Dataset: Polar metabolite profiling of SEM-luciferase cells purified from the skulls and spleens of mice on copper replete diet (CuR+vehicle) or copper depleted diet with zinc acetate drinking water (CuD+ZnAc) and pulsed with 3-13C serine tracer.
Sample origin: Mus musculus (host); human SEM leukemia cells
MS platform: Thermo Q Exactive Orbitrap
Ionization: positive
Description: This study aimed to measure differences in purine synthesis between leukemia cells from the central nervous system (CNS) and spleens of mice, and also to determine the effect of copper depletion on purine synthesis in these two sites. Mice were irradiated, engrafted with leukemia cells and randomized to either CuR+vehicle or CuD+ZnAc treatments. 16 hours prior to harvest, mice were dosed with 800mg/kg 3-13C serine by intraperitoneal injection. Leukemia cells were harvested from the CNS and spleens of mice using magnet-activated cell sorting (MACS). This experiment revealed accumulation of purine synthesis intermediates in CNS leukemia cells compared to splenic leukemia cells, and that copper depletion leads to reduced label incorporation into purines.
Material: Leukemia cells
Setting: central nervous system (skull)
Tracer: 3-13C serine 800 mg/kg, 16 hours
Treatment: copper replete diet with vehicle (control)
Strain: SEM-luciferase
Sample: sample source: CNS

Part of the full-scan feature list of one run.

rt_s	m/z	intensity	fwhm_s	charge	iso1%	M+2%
631	584.054	1.1e7	16	-	-	-
631	529.952	4.3e6	21	1	13	6
631	588.975	2.4e6	16	1	32	16
632	507.970	1.5e8	16	1	17	5
632	136.061	7.9e6	12	1	9	2
632	529.938	7.4e6	15	1	39	21
632	570.965	7.2e6	16	1	30	16
632	428.011	6.0e6	23	1	16	5
633	911.977	1.4e6	14	1	35	14
636	404.987	1.9e7	21	1	11	-
636	136.061	7.1e6	27	1	13	-
636	291.120	1.5e6	13	1	12	-
637	118.086	1.4e7	13	-	-	-
637	422.013	1.3e7	16	1	10	3
638	364.048	1.6e7	14	1	13	3
639	152.056	2.4e6	15	1	9	-
640	426.966	1.7e6	16	1	11	-
644	177.050	1.3e6	13	-	-	-
647	104.107	2.8e7	43	-	-	-
649	205.153	1.2e6	23	1	11	-
651	375.095	1.4e7	14	1	15	2
651	74.096	7.1e6	85	-	-	-
653	427.070	1.4e6	12	1	16	9
656	277.094	2.5e6	13	1	14	-
662	242.636	2.1e6	17	2	26	-
662	305.086	1.6e6	15	1	12	-
664	617.915	1.3e6	29	-	-	-
666	404.003	1.0e7	14	1	10	3
677	238.033	1.9e6	13	1	9	-
680	175.143	2.5e6	19	1	9	-
680	746.065	2.2e6	15	1	32	11
687	203.148	2.4e7	19	1	9	-
691	613.125	8.1e6	13	1	26	10
691	428.059	1.6e6	17	1	14	-
698	709.901	2.5e6	49	-	-	-
699	709.758	1.8e6	43	-	-	-
699	710.331	1.3e6	42	-	-	-
700	710.045	2.4e6	52	-	-	-
704	501.972	1.9e7	14	1	11	4
705	484.946	2.5e7	14	1	10	3
705	506.925	2.8e6	17	1	11	-
705	547.938	2.3e6	15	1	26	16
706	444.006	1.3e7	14	1	14	4
706	74.096	6.2e6	31	-	-	-
706	710.188	1.9e6	50	-	-	-
707	621.285	1.2e6	43	-	-	-
713	215.014	1.9e6	14	1	7	-
715	365.030	3.7e6	13	1	13	4
715	361.023	2.2e6	20	1	15	-
719	606.050	1.6e6	14	1	25	-
722	828.058	1.3e6	51	3	75	-
722	340.987	1.2e6	21	-	-	-
724	483.962	1.9e7	12	1	11	4
724	262.043	1.6e6	25	-	-	-
724	505.941	1.4e6	13	-	-	-
734	464.052	4.4e6	14	1	21	6
735	306.081	1.5e6	12	1	12	-
739	74.096	6.3e6	19	-	-	-
740	189.159	3.7e6	23	1	10	-
740	369.231	1.2e6	24	1	25	-
755	191.138	3.1e6	16	1	8	-
759	116.070	5.6e6	26	1	6	-
759	133.097	3.9e6	19	1	6	-
763	545.948	1.4e6	15	1	17	-
764	523.964	1.6e7	13	1	15	5
766	250.032	2.5e6	14	1	9	5
770	74.096	6.3e6	19	-	-	-
770	367.075	1.3e6	199	-	-	-
784	161.128	2.5e6	20	1	7	-
787	455.055	2.3e6	12	1	16	4
810	74.096	6.5e6	27	-	-	-
816	344.042	2.4e7	12	1	12	2
816	665.094	6.6e6	8	1	27	7
816	367.116	6.4e6	10	1	15	3
817	322.063	4.9e7	10	1	13	2
817	304.054	4.6e6	13	1	14	3
817	360.016	3.7e6	10	1	14	7
817	246.175	2.3e6	22	1	12	-
817	276.062	1.7e6	13	1	14	-
817	194.044	1.3e6	10	1	9	-
818	468.153	1.5e6	9	1	22	-
824	147.112	4.1e7	21	-	-	-
824	130.086	1.3e7	20	1	6	-
824	84.080	1.3e6	22	-	-	-
827	155.126	3.5e6	20	-	-	-
827	148.115	2.8e6	20	-	-	-
827	137.103	1.8e6	19	-	-	-
829	188.175	6.8e6	97	1	10	-
836	118.086	1.4e7	205	-	-	-
836	74.096	6.2e6	11	-	-	-
854	74.096	6.2e6	12	-	-	-
858	175.118	8.7e7	27	1	7	-
858	74.096	5.9e6	26	-	-	-
860	185.126	1.9e7	28	-	-	-
861	176.115	1.3e6	26	1	6	-
882	189.134	3.0e6	26	1	8	-
888	74.096	5.5e6	7	-	-	-
897	74.096	6.3e6	7	-	-	-
921	74.096	6.6e6	14	-	-	-
936	74.096	6.5e6	12	-	-	-
974	74.096	6.7e6	14	-	-	-
987	74.096	6.5e6	13	-	-	-
996	74.096	5.8e6	7	-	-	-
1011	74.096	5.2e6	6	-	-	-
1018	74.096	4.9e6	9	-	-	-
1043	128.953	2.9e6	26	-	-	-
